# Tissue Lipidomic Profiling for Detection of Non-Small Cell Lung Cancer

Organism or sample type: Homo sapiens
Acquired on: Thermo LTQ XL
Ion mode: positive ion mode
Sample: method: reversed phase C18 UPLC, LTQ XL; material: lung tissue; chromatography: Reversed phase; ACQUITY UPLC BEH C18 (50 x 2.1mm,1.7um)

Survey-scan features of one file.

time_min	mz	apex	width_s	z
9.23	102.1284	1.1e5	5	-
9.23	754.5480	9.4e4	9	1
9.25	770.6175	1.3e6	14	1
9.25	121.1233	8.7e4	7	1
9.28	384.3524	1.6e5	19	1
9.28	391.2891	6.7e4	64	1
9.30	906.6217	1.6e5	8	1
9.30	102.1283	1.3e5	15	1
9.30	237.0943	6.7e4	28	1
9.34	768.6023	4.0e5	12	1
9.34	102.1285	1.3e5	7	1
9.34	1076.0487	1.3e5	5	1
9.37	776.5702	3.0e5	12	1
9.37	719.6186	1.3e5	8	1
9.37	862.6459	1.1e5	8	1
9.37	177.0358	6.9e4	98	-
9.39	538.5268	3.6e6	12	1
9.39	520.5153	7.8e5	12	1
9.41	704.5698	1.8e5	9	1
9.43	629.5591	1.6e5	7	1
9.53	733.5808	1.3e5	11	-
9.53	761.6467	1.1e5	15	1
9.53	759.5403	1.0e5	12	-
9.53	710.8282	9.5e4	12	1
9.53	732.5846	9.0e4	9	-
9.53	709.8779	8.9e4	12	1
9.53	711.7802	8.5e4	12	1
9.56	762.7023	7.8e4	11	1
9.56	758.4907	7.7e4	13	1
9.56	708.9295	6.7e4	11	-
9.57	734.5768	4.6e7	5	1
9.57	1468.1434	3.6e6	11	1
9.57	700.5342	6.3e5	5	1
9.57	163.1297	2.1e5	11	-
9.57	163.2411	1.8e5	11	-
9.57	1434.0933	7.4e4	11	1
9.61	734.5545	3.3e5	7	1
9.61	121.1225	1.5e5	18	-
9.67	1494.1589	2.3e6	9	1
9.67	760.5646	1.3e5	8	-
9.67	166.0204	1.2e5	8	-
9.67	792.5555	8.7e4	12	1
9.67	760.5252	6.6e4	8	-
9.67	734.6405	6.5e4	10	-
9.71	760.5920	3.0e7	7	1
9.71	732.6194	1.0e6	7	1
9.71	814.5602	1.1e5	10	-
9.71	837.6214	7.7e4	6	-
9.79	760.5936	3.5e7	12	1
9.79	731.6156	2.4e6	10	-
9.85	810.6080	2.0e7	13	1
9.85	836.6219	4.6e5	12	1
9.85	760.5317	7.2e4	5	-
9.89	760.5691	2.1e5	11	1
9.89	760.6239	1.7e5	7	1
9.89	810.5791	1.5e5	7	1
9.89	810.6412	1.2e5	7	1
9.89	786.5803	7.9e4	5	1
9.89	810.5643	7.7e4	9	1
9.89	761.6204	7.7e4	7	1
9.89	794.5723	7.1e4	7	1
9.93	757.6312	3.6e5	8	1
9.93	814.5607	1.3e5	11	1
9.93	760.5600	8.6e4	10	1
9.97	783.6461	7.6e5	8	1
9.97	750.5538	4.9e5	10	1
9.97	102.1280	1.1e5	10	-
10.05	809.6635	3.4e5	13	-
10.07	537.5411	1.4e5	11	1
10.07	102.1281	1.2e5	15	1
10.07	810.6546	1.0e5	12	-
10.07	384.3510	7.8e4	15	1
10.10	794.6146	2.0e5	10	1
10.16	812.6228	2.6e6	13	1
10.16	726.5519	5.9e5	10	1
10.16	121.1228	1.6e5	32	-
10.20	786.5885	2.5e5	8	-
10.20	786.5321	7.2e4	10	1
10.24	786.6098	3.1e7	8	1
10.28	785.6145	2.0e5	10	-
10.28	784.6183	1.3e5	10	-
10.28	783.6240	6.5e4	12	-
10.32	789.6139	4.9e5	11	1
10.32	786.5759	2.1e5	5	1
10.32	787.6344	1.2e5	11	-
10.32	786.5620	7.7e4	9	1
10.32	787.6465	7.6e4	8	1
10.38	738.5512	5.6e5	11	1
10.38	787.5815	7.9e4	5	-
10.38	692.5289	7.1e4	12	1
10.42	810.6096	2.7e5	28	1
10.42	840.5818	2.3e5	10	1
10.42	786.6391	1.6e5	12	-
10.42	786.6490	7.0e4	5	-
10.44	748.5957	9.7e5	15	1
10.44	540.5399	1.6e5	12	1
10.46	768.5630	5.7e6	7	1
10.46	718.5480	2.3e6	15	1
10.46	809.6614	4.4e5	15	1
10.50	684.2127	8.0e5	17	1
